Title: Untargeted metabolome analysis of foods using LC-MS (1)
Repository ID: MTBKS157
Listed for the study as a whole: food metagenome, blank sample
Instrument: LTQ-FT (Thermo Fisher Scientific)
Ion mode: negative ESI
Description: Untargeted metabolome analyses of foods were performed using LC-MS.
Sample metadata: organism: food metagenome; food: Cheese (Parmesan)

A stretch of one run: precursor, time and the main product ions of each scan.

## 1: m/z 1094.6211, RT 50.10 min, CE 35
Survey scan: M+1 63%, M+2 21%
1050.6846(5)
1051.6958(100)
1052.6218(87)

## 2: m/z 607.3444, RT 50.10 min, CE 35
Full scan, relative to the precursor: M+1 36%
263.1626(21)
264.1409(4)
281.2179(57)
394.4246(3)
395.4113(4)
399.3964(4)
439.3599(100)
496.4603(3)

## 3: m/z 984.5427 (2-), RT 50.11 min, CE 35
940.7860(45)
962.7030(100)

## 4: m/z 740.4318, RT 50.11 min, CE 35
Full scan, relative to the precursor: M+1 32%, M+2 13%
300.1843(9)
396.4174(7)
414.2874(41)
439.3329(100)
586.5124(5)
683.6058(6)

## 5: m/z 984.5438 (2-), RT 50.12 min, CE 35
940.6758(45)
962.6390(100)

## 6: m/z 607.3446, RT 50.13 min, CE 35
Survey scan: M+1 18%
263.1300(16)
264.1124(4)
281.1352(51)
395.3514(5)
439.3911(100)

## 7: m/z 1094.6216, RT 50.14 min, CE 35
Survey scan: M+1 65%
1051.6278(100)
1052.6233(42)

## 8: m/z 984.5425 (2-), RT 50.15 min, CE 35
940.7792(38)
962.7019(100)

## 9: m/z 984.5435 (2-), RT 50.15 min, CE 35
857.4664(3)
940.6653(43)
962.5533(100)

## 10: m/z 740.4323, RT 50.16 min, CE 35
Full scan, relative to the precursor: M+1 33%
243.1258(3)
300.2801(8)
396.3136(8)
414.2922(46)
439.3688(100)
569.4844(4)
586.4992(6)
683.6066(5)

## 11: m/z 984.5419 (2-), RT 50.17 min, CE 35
940.9106(33)
962.7599(100)

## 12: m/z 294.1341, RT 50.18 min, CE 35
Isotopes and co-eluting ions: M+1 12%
119.0300(7)
130.0122(27)
141.9945(17)
158.0469(3)
162.9932(25)
180.0756(14)
188.1174(12)
232.1302(100)
250.1658(77)
276.0903(7)

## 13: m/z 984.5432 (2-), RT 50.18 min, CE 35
940.6417(47)
962.6250(100)
1966.0511(3)

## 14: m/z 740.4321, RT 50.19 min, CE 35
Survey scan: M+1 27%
300.1649(10)
396.3876(5)
414.2939(42)
439.4382(100)
586.5249(7)
683.5622(6)

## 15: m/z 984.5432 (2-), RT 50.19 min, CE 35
857.8169(4)
941.0209(31)
941.6960(6)
963.0667(100)

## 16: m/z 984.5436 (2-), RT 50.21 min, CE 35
941.0411(19)
962.9780(100)
963.6746(10)
1967.9625(9)

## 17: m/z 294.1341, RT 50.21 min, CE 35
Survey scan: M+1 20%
119.0126(9)
130.1108(26)
142.0725(17)
144.1573(3)
163.0291(26)
180.0591(15)
188.1055(15)
232.1215(100)
250.2435(87)
276.1899(10)

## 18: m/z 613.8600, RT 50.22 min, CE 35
179.9288(5)
237.2148(5)
274.1596(5)
281.1706(100)
282.1869(4)
369.4468(8)
370.1300(47)
371.1240(6)
498.3127(52)
499.3819(5)

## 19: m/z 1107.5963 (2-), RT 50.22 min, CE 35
1063.7947(30)
1085.7476(100)

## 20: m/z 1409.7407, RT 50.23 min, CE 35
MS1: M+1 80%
514.3826(23)
611.4915(5)
629.3817(17)
870.4916(3)
1022.6554(4)
1121.6010(3)
1193.6265(3)
1211.5311(6)
1292.7095(10)
1347.6650(10)
1391.7034(100)

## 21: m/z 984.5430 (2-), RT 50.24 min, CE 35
941.0472(34)
963.0148(100)

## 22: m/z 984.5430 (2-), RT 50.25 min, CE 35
941.6725(45)
963.5913(100)

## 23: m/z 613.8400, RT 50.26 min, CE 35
281.1469(100)
370.0465(34)
498.4122(43)

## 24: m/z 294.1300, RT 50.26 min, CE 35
118.9603(9)
130.0746(32)
142.0669(17)
158.0640(3)
162.9654(23)
180.1253(16)
188.1244(14)
232.1400(100)
250.2536(84)
276.1620(8)

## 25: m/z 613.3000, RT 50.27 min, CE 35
281.0699(100)
370.0092(36)
498.2814(37)

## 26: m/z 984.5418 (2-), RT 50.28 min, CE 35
941.5328(33)
942.2266(10)
963.5503(100)

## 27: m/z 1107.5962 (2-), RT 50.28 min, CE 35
1063.7888(45)
1085.5410(100)
1086.1770(52)

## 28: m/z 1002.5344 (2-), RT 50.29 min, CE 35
615.5361(5)
847.5979(4)
910.9961(15)
961.6030(5)
968.0475(8)
980.7751(100)
984.5107(16)
994.6510(3)
1912.0338(5)
1925.9911(11)
1938.0061(4)
1949.0074(7)
1974.6941(32)

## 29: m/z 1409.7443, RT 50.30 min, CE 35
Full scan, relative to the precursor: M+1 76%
415.3032(4)
514.2988(39)
515.3682(8)
611.3275(7)
629.4211(26)
630.4537(7)
870.6094(7)
871.5539(3)
1121.7576(3)
1211.6829(3)
1248.6147(4)
1292.5558(8)
1293.6602(6)
1347.7799(5)
1348.7841(5)
1391.6879(100)
1392.7278(75)

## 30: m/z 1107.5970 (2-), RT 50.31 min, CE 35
1063.6111(36)
1085.5239(100)

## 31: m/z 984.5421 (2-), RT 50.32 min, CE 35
858.1578(3)
941.3533(33)
963.2982(100)

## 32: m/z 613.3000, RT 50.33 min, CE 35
237.2172(4)
274.1506(3)
281.1250(100)
370.0309(29)
498.2596(39)

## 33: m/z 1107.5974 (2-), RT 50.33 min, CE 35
1063.8027(32)
1085.7584(100)

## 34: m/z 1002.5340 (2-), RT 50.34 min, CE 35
661.7225(16)
719.1116(9)
768.5751(19)
870.6958(9)
885.1823(4)
895.6199(8)
930.7682(20)
940.6542(20)
958.3955(5)
979.9484(29)
980.6399(100)
984.6262(10)
1307.2504(37)
1601.0670(6)
1794.3466(8)
1804.3665(4)
1881.9308(4)
1895.6869(6)
1958.8368(8)
1966.8450(23)
1971.6653(13)
1980.8490(9)
1987.3992(9)
1995.8748(16)

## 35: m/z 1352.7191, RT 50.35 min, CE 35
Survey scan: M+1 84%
473.3743(7)
489.5007(4)
507.4756(26)
654.4750(4)
750.3027(6)
878.5702(7)
992.6200(26)
993.6394(7)
1037.5239(4)
1055.6024(9)
1121.5889(4)
1159.7064(13)
1203.6963(25)
1290.7014(7)
1334.6367(100)

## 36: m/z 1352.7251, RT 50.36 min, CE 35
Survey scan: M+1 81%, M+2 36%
473.3579(7)
489.4618(4)
507.4921(24)
750.3294(6)
878.5729(4)
974.5861(4)
992.6368(29)
993.5811(8)
1055.5479(13)
1159.6273(10)
1203.6150(26)
1290.6963(7)
1334.6445(100)

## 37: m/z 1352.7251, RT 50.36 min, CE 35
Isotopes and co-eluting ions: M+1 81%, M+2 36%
473.3645(9)
489.3311(3)
507.4936(25)
508.5411(4)
714.4445(3)
750.2674(4)
878.4496(5)
992.5763(27)
993.5710(19)
994.6852(4)
1055.5831(14)
1056.6820(5)
1159.6550(16)
1160.6323(9)
1203.6310(27)
1204.7273(12)
1290.7117(6)
1334.6704(100)
1335.6877(56)

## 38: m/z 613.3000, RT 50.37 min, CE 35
237.2345(4)
281.1138(100)
370.0434(31)
498.2459(37)

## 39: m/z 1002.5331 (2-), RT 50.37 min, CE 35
283.2153(69)
511.1478(58)
626.6232(81)
710.7263(56)
942.4379(100)
977.0769(41)
981.1849(96)
1509.1569(14)
1778.1188(29)
1821.1095(16)
1956.9739(30)
1996.0676(50)

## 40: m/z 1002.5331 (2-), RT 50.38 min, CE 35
526.4170(33)
606.5172(26)
695.3734(34)
847.3300(66)
920.7352(39)
981.0630(38)
985.1838(23)
988.6138(46)
1344.0436(18)
1896.2395(100)
1947.3602(13)
1951.4398(30)
1970.5626(36)
1979.7394(31)
1985.1877(38)
1987.6721(17)
1989.0787(30)
1991.8844(23)
